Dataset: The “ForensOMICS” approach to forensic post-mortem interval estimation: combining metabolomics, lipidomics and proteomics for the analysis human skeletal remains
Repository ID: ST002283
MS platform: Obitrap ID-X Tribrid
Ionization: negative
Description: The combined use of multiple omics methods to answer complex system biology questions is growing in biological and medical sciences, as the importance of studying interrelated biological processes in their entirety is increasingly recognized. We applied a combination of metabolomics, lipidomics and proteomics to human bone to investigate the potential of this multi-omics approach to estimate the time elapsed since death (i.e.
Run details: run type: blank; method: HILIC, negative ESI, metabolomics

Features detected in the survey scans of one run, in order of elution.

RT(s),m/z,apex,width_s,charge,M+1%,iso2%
437,258.916,1.3e4,54,-,-,-
437,186.114,1.5e4,7,-,-,-
438,173.409,1.1e4,10,-,-,-
438,537.901,1.0e4,11,-,-,-
438,392.935,9.2e3,12,-,-,-
439,496.161,8.6e3,32,-,-,-
440,397.889,3.5e4,83,-,-,-
440,326.903,1.8e4,51,-,-,-
440,378.889,7.9e3,26,-,-,-
440,346.891,8.8e3,31,-,-,-
440,464.879,1.8e4,35,-,-,-
440,268.996,7.2e3,3,-,-,-
443,540.992,8.9e3,6,-,-,-
443,508.985,8.1e3,5,-,-,-
443,122.025,3.0e4,43,-,-,-
443,342.919,7.8e3,39,-,-,-
444,119.035,1.2e4,33,-,-,-
444,123.902,6.4e4,1,-,-,-
444,328.904,3.5e4,84,-,-,-
445,462.879,1.1e4,7,-,-,-
445,523.001,1.2e4,10,-,-,-
445,146.959,8.3e3,2,-,-,-
445,348.869,7.9e3,5,-,-,-
446,112.981,9.8e3,3,-,-,-
446,187.061,7.4e3,2,-,-,-
447,123.902,6.4e4,3,-,-,-
447,547.831,7.4e3,5,-,-,-
448,118.993,6.1e4,10,-,-,-
449,146.973,8.4e3,9,-,-,-
449,147.921,9.2e3,2,-,-,-
450,123.902,6.4e4,3,-,-,-
450,149.937,1.8e4,86,-,-,-
452,147.963,9.6e3,55,-,-,-
452,453.926,7.2e3,19,-,-,-
453,173.408,1.1e4,9,-,-,-
454,123.902,6.3e4,4,-,-,-
454,167.878,2.9e4,109,-,-,-
454,118.993,6.2e4,2,-,-,-
454,146.959,7.2e3,2,-,-,-
454,417.899,8.1e3,2,-,-,-
